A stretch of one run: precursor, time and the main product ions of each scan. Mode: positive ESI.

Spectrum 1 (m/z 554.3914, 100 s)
Abundant, over 20% | 496.341
Less abundant, 5 to 20% | 184.073, 554.392, 478.329
Low abundance, up to 5% | 104.108

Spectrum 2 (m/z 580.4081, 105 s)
Abundant, over 20% | 522.355
Less abundant, 5 to 20% | 580.407, 184.073, 504.344
Low abundance, up to 5% | 104.108

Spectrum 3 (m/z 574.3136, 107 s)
Abundant, over 20% | 557.293, 574.309, 421.207, 119.085
Less abundant, 5 to 20% | 556.366, 184.075, 289.148, 271.138, 423.222, 133.067, 355.136
Low abundance, up to 5% | 544.329, 171.052, 529.259, 407.197, 104.109, 539.270, 514.216, 492.309, 454.144, 185.074, 185.106

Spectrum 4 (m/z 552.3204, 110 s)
Abundant, over 20% | 552.325, 88.113, 492.167
Less abundant, 5 to 20% | 509.267, 535.286, 493.304, 492.146, 472.385
Low abundance, up to 5% | 499.386, 325.218, 535.396, 492.304, 472.367, 209.132, 319.192, 507.404, 492.230, 427.332, 184.071, 59.063, 119.090, 235.150

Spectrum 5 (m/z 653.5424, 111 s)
Abundant, over 20% | 653.542
Less abundant, 5 to 20% | 522.354, 515.398, 532.333, 635.397, 59.062, 595.377, 636.351, 515.374
Low abundance, up to 5% | 184.074, 533.344, 635.428, 636.276, 511.374, 510.364, 636.362, 522.377, 511.349, 619.309, 597.244, 565.335, 101.112

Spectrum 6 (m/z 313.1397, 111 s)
Abundant, over 20% | 91.056, 149.024, 220.123, 313.140, 235.146, 205.096
Less abundant, 5 to 20% | 219.123
Low abundance, up to 5% | 239.077, 65.040

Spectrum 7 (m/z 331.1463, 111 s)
Abundant, over 20% | 235.147, 220.124
Less abundant, 5 to 20% | 331.149, 205.101, 313.132
Low abundance, up to 5% | 223.147, 98.987, 149.024, 225.069, 281.102, 176.990, 208.130, 92.062, 91.054, 190.080, 219.119, 189.070, 237.157, 131.089, 314.147, 314.156, 252.997

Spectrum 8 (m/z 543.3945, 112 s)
Abundant, over 20% | 487.160, 543.401
Less abundant, 5 to 20% | 280.994
Low abundance, up to 5% | 483.200, 485.286, 484.253, 485.380, 484.226, 492.341

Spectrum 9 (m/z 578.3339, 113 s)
Abundant, over 20% | 578.337
Less abundant, 5 to 20% | 88.112, 518.252, 457.200, 393.087, 449.148, 561.282
Low abundance, up to 5% | 435.175, 435.162, 533.286, 532.335, 520.336, 104.106, 229.003, 457.224, 119.087, 264.130, 235.144, 298.277, 522.349, 537.225, 337.029

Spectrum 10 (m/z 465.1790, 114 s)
Abundant, over 20% | 465.184, 235.147, 259.014, 220.126, 331.149, 213.057
Less abundant, 5 to 20% | 195.040, 213.047, 223.153, 237.163, 147.021, 448.352, 131.091, 117.012, 448.236, 236.160, 313.135, 281.108
Low abundance, up to 5% | 197.072, 229.003, 222.154, 207.113

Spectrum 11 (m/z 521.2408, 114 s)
Abundant, over 20% | 465.179, 259.013, 504.263
Less abundant, 5 to 20% | 213.054, 521.242, 401.200, 503.411, 448.199, 195.039, 313.118, 467.390, 409.122, 314.125
Low abundance, up to 5% | 147.019, 113.001, 447.189, 461.199, 165.033, 447.164, 117.013, 228.995, 461.233

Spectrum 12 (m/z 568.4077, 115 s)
Abundant, over 20% | 510.355
Less abundant, 5 to 20% | 568.405, 184.074, 492.346
Low abundance, up to 5% | 104.108

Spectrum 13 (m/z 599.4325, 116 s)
Abundant, over 20% | 319.194, 599.439, 470.227, 512.369, 219.175, 511.362
Less abundant, 5 to 20% | 163.112, 184.074, 510.359, 526.300, 185.071, 59.062, 104.111, 526.270
Low abundance, up to 5% | 476.263, 512.351, 510.339, 179.103, 436.246, 297.238, 581.380, 492.355

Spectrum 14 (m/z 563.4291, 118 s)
Abundant, over 20% | 563.427, 339.252
Less abundant, 5 to 20% | 503.257
Low abundance, up to 5% | 283.193, 447.197, 546.289, 313.122, 546.426, 528.419, 545.422, 518.266, 507.235, 59.063, 533.331, 503.303, 133.064, 532.340, 247.165, 396.188, 546.267

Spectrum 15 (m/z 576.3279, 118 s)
Abundant, over 20% | 576.327, 531.270
Less abundant, 5 to 20% | 119.085, 88.114, 397.198, 263.129
Low abundance, up to 5% | 411.182, 133.065, 307.118, 235.147, 243.099, 546.315, 558.469, 279.123, 184.074, 135.082, 261.111

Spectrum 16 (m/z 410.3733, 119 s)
Abundant, over 20% | 410.379, 375.270, 149.022, 59.061, 347.294
Less abundant, 5 to 20% | 164.082, 369.207, 152.081, 192.107, 165.091, 161.097

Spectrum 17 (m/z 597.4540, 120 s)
Abundant, over 20% | 510.358, 597.449
Less abundant, 5 to 20% | 492.348, 184.073, 537.278, 88.114, 537.316
Low abundance, up to 5% | 561.495, 579.439, 580.170, 579.500, 419.353, 104.107, 537.305, 89.115

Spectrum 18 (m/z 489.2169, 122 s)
Abundant, over 20% | 377.091, 433.153, 489.216, 321.028
Less abundant, 5 to 20% | 147.021
Low abundance, up to 5% | 241.063, 175.015, 271.206, 244.999, 223.052, 254.982, 129.015, 147.114, 165.035, 279.110, 239.043, 163.020, 143.085, 117.012, 141.067, 83.051

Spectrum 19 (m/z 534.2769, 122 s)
Abundant, over 20% | 433.152, 534.272
Less abundant, 5 to 20% | 377.092, 489.219, 321.032
Low abundance, up to 5% | 478.212, 335.181, 244.998, 279.115, 223.052

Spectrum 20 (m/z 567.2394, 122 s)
Abundant, over 20% | 567.235
Less abundant, 5 to 20% | 526.230, 59.062, 259.016, 465.191, 466.175
Low abundance, up to 5% | 433.169, 523.205, 509.380, 213.053

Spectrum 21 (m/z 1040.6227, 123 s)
Abundant, over 20% | 510.356, 1040.621
Less abundant, 5 to 20% | 509.380, 508.377
Low abundance, up to 5% | 492.347, 184.073, 534.280, 532.279

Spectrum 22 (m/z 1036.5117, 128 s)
Abundant, over 20% | 531.273, 548.300, 1036.510
Less abundant, 5 to 20% | 397.203
Low abundance, up to 5% | 119.086, 411.180, 307.119, 263.129, 506.358, 489.220, 133.066, 235.147

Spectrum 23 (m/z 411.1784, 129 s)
Abundant, over 20% | 310.172, 411.175, 133.065, 351.208
Less abundant, 5 to 20% | 370.232, 213.086, 351.185
Low abundance, up to 5% | 327.078

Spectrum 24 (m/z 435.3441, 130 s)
Abundant, over 20% | 59.062, 377.190, 229.000, 417.337, 352.205, 379.099, 279.222
Less abundant, 5 to 20% | 147.022, 183.042, 281.130, 417.356, 377.204, 323.025, 322.033, 305.245, 379.075, 377.225, 165.036, 245.002, 240.223, 219.138, 184.078

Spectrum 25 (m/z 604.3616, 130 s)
Abundant, over 20% | 604.364, 546.354
Less abundant, 5 to 20% | 487.279, 74.098
Low abundance, up to 5% | 531.270, 341.307, 146.980, 119.083, 602.454, 399.314

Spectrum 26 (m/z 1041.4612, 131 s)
Abundant, over 20% | 553.256, 1041.464
Less abundant, 5 to 20% | 546.349, 547.355
Low abundance, up to 5% | 518.317, 510.349, 511.346, 510.368, 511.374, 921.630, 555.264, 554.254

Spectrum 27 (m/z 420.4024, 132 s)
Abundant, over 20% | 88.112, 420.400, 313.005, 325.040, 171.136, 385.302, 300.193
Less abundant, 5 to 20% | 299.188, 337.225, 403.149, 360.186, 301.210, 403.320, 402.354, 360.258, 185.085, 371.090
Low abundance, up to 5% | 325.052, 295.013, 281.020, 254.161, 355.061

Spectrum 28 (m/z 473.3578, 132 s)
Abundant, over 20% | 473.357, 295.194
Less abundant, 5 to 20% | 353.235, 413.271, 355.216, 353.152, 59.063
Low abundance, up to 5% | 311.167, 352.202, 312.180, 296.198, 157.024, 98.975

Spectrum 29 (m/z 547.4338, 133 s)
Abundant, over 20% | 488.283, 342.309, 146.982
Less abundant, 5 to 20% | 487.281, 341.305
Low abundance, up to 5% | 147.984, 86.098, 545.616, 364.292, 104.107

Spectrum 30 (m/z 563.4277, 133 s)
Abundant, over 20% | 563.425
Less abundant, 5 to 20% | 504.253, 283.187, 339.254
Low abundance, up to 5% | 503.266, 162.953, 545.427, 510.400, 301.212, 307.188, 503.315, 528.391, 528.428, 342.322, 337.228, 546.431, 503.410

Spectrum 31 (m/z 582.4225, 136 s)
Abundant, over 20% | 524.372
Less abundant, 5 to 20% | 582.424, 184.073, 506.362
Low abundance, up to 5% | 104.108

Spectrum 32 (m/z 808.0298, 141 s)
Abundant, over 20% | 546.353, 487.281, 808.033
Low abundance, up to 5% | 547.353, 104.109, 341.307

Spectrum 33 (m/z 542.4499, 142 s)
Abundant, over 20% | 542.454
Less abundant, 5 to 20% | 329.207, 328.204, 525.431, 133.086, 327.199
Low abundance, up to 5% | 89.061, 489.433, 507.441, 134.090, 483.258, 177.114, 471.425, 135.091, 91.067, 178.120, 310.188, 453.406, 285.173, 525.389, 90.066, 195.119

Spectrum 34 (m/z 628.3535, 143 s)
Abundant, over 20% | 546.352, 628.355, 487.279, 465.236
Less abundant, 5 to 20% | 415.257, 611.473, 568.335, 104.109
Low abundance, up to 5% | 133.088, 177.109, 518.269, 89.062, 295.227, 268.300, 509.268, 341.305, 221.135, 262.079, 146.983, 285.286

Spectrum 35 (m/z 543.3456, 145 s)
Abundant, over 20% | 543.344
Less abundant, 5 to 20% | 506.361, 104.109
Low abundance, up to 5% | 513.806, 459.218, 341.306, 506.291, 162.946, 240.096, 503.242, 329.208, 323.228, 447.220, 504.800, 86.098, 541.622, 192.955, 330.212, 373.195, 447.296, 321.240, 184.072

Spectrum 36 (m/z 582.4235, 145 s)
Abundant, over 20% | 524.371
Less abundant, 5 to 20% | 582.423, 184.074, 506.360
Low abundance, up to 5% | 104.108

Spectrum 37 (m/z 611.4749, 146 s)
Abundant, over 20% | 524.370
Less abundant, 5 to 20% | 576.470, 594.482, 184.073, 558.460
Low abundance, up to 5% | 506.362, 279.233, 328.230, 404.361, 280.235, 329.230, 104.107, 540.450, 327.226, 277.217, 295.228, 593.474

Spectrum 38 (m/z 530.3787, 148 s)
Abundant, over 20% | 530.375, 471.306
Less abundant, 5 to 20% | 427.276
Low abundance, up to 5% | 104.112, 341.304, 447.272, 161.015, 133.065, 474.212, 363.191

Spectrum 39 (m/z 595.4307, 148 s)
Abundant, over 20% | 595.433
Less abundant, 5 to 20% | 577.481, 316.202
Low abundance, up to 5% | 279.233, 559.467, 559.490, 535.252, 435.345, 578.486, 391.363, 560.470, 297.233, 421.369, 403.353, 523.457, 542.467, 405.383, 277.216, 417.330, 560.492, 263.242, 405.366

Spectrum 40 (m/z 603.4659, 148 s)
Abundant, over 20% | 321.211, 603.467
Low abundance, up to 5% | 339.224, 323.275, 542.219, 540.298

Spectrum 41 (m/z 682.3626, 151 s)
Abundant, over 20% | 682.362, 637.305
Less abundant, 5 to 20% | 581.243
Low abundance, up to 5% | 525.180, 393.086, 337.023, 469.114

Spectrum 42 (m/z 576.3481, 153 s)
Abundant, over 20% | 531.274, 119.086
Less abundant, 5 to 20% | 397.200, 263.129, 133.066, 411.181
Low abundance, up to 5% | 307.117, 235.150, 243.102, 237.163, 277.110, 558.460, 129.055, 279.126

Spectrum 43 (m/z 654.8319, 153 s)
Abundant, over 20% | 637.305, 638.310, 581.243, 582.247
Less abundant, 5 to 20% | 525.181, 526.183, 337.024
Low abundance, up to 5% | 393.087, 469.118, 654.834

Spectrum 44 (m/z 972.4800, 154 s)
Abundant, over 20% | 637.304, 654.332, 972.480
Less abundant, 5 to 20% | 581.242, 638.310
Low abundance, up to 5% | 525.179, 655.337, 582.247

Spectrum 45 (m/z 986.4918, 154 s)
Abundant, over 20% | 637.304, 682.359
Less abundant, 5 to 20% | 654.332, 986.494, 581.244, 683.365, 638.296
Low abundance, up to 5% | 659.296, 525.192, 676.274, 660.308, 675.274

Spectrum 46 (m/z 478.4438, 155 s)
Abundant, over 20% | 478.445, 88.114, 418.190
Less abundant, 5 to 20% | 415.357, 306.307
Low abundance, up to 5% | 443.352, 418.206, 436.247, 397.337, 165.094

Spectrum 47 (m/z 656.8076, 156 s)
Abundant, over 20% | 637.307, 639.314, 581.243, 583.249, 656.811
Less abundant, 5 to 20% | 640.316, 654.333, 525.182, 582.250, 527.190, 584.255
Low abundance, up to 5% | 638.304, 526.184, 337.029, 648.295, 393.088, 338.032, 395.092, 394.095, 469.112, 470.118

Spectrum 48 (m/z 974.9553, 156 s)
Abundant, over 20% | 637.308, 659.290, 974.961
Less abundant, 5 to 20% | 638.306, 654.333, 581.245, 639.313, 660.289
Low abundance, up to 5% | 640.314, 655.338, 966.446, 582.245, 525.183, 656.344, 966.941, 583.251

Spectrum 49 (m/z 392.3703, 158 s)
Abundant, over 20% | 149.023, 392.371, 150.027
Less abundant, 5 to 20% | 167.035, 271.941, 280.162, 151.097, 168.036, 357.303, 195.124
Low abundance, up to 5% | 196.127, 279.159, 309.228, 71.087, 375.188, 133.086, 375.307, 89.060, 57.072, 113.134, 375.224, 262.148

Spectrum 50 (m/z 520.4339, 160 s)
Abundant, over 20% | 503.403, 239.162, 240.164, 184.072, 304.237, 503.239, 485.396, 503.219, 377.093, 279.225, 433.152
Less abundant, 5 to 20% | 503.427, 303.226, 467.375, 251.203, 503.282, 433.329, 375.319, 369.269, 437.265, 467.390, 135.123

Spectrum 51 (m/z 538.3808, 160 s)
Abundant, over 20% | 538.384
Less abundant, 5 to 20% | 184.074, 521.327, 119.088, 520.378
Low abundance, up to 5% | 521.435, 104.107, 521.404, 467.389, 371.225, 497.284, 503.407, 482.351, 465.152, 401.246, 124.998, 258.115, 133.067, 371.235, 349.328, 135.081

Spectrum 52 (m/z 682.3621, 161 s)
Abundant, over 20% | 682.364
Less abundant, 5 to 20% | 637.303, 581.242
Low abundance, up to 5% | 525.171, 525.188, 680.184, 337.023

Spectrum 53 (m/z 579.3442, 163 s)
Abundant, over 20% | 534.283, 579.346
Less abundant, 5 to 20% | 533.283, 119.086, 561.474, 120.089, 264.131, 399.204, 309.122
Low abundance, up to 5% | 413.186, 398.200, 561.505, 400.195, 265.136, 121.090, 133.064, 543.486, 414.186, 236.152, 59.064, 134.067, 185.114

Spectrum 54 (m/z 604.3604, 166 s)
Abundant, over 20% | 604.359, 74.098, 531.269
Less abundant, 5 to 20% | 559.301
Low abundance, up to 5% | 119.087, 602.418, 133.061, 88.114, 289.154, 323.278, 519.396, 397.189, 217.120, 184.073, 74.070

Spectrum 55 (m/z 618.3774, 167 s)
Abundant, over 20% | 618.378, 88.114
Less abundant, 5 to 20% | 531.269
Low abundance, up to 5% | 88.079, 119.086, 382.180, 397.206, 337.237, 560.373, 340.255, 307.119, 339.257

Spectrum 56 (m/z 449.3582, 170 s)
Abundant, over 20% | 59.064, 366.175
Less abundant, 5 to 20% | 135.117

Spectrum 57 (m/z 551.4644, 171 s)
Abundant, over 20% | 551.468, 533.452, 534.280, 534.301, 515.434, 510.172, 534.468
Less abundant, 5 to 20% | 493.326, 399.201, 119.084, 510.143, 533.479, 497.443, 279.233, 184.071, 257.257, 515.460, 59.061, 120.086, 133.063, 134.070
Low abundance, up to 5% | 400.209

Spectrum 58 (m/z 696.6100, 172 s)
Abundant, over 20% | 696.613, 636.462, 581.539, 309.280
Less abundant, 5 to 20% | 184.071, 100.112, 679.521, 679.487, 580.540, 59.062
Low abundance, up to 5% | 635.463, 317.263, 355.228, 59.066, 679.424, 221.144, 361.243, 356.230, 633.400, 281.235, 619.344, 101.112

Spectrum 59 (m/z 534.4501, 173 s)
Abundant, over 20% | 534.455, 119.087, 517.419, 439.131, 414.187, 517.238, 120.091, 237.159, 377.092, 517.302, 279.231, 88.114
Less abundant, 5 to 20% | 517.450, 433.165, 237.176, 321.046, 309.131, 517.318, 461.180, 363.172, 133.066, 397.191

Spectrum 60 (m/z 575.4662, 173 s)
Abundant, over 20% | 433.153, 575.466, 557.449
Less abundant, 5 to 20% | 377.092, 335.181, 321.031, 279.116, 531.277, 539.453
Low abundance, up to 5% | 461.358, 433.328, 433.347, 515.329, 313.257, 463.330, 389.352, 443.354, 521.425, 271.204, 223.058, 119.083, 197.135

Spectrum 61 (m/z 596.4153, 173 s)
Abundant, over 20% | 596.411, 561.487, 403.357, 543.476
Less abundant, 5 to 20% | 137.061, 579.483, 525.457, 406.368, 560.490, 579.513, 445.288, 578.494, 543.376, 511.296, 509.157, 560.355, 543.435
Low abundance, up to 5% | 335.290, 561.533, 533.477, 279.226, 477.383

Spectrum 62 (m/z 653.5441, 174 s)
Abundant, over 20% | 653.541, 310.280
Less abundant, 5 to 20% | 309.276, 59.063, 123.092, 636.488, 617.473, 617.410, 637.305, 580.237
Low abundance, up to 5% | 636.285, 593.462, 617.439, 593.440, 591.380, 636.399, 636.442, 593.302, 593.323, 593.361, 635.376, 636.329

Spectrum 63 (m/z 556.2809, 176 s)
Abundant, over 20% | 373.099, 539.252, 357.067, 371.101, 372.097, 283.052, 355.070, 159.080, 539.141
Less abundant, 5 to 20% | 223.065, 356.076, 268.998, 267.000, 225.061, 483.200, 297.084, 224.063, 281.054, 207.029, 209.032, 521.136, 208.039

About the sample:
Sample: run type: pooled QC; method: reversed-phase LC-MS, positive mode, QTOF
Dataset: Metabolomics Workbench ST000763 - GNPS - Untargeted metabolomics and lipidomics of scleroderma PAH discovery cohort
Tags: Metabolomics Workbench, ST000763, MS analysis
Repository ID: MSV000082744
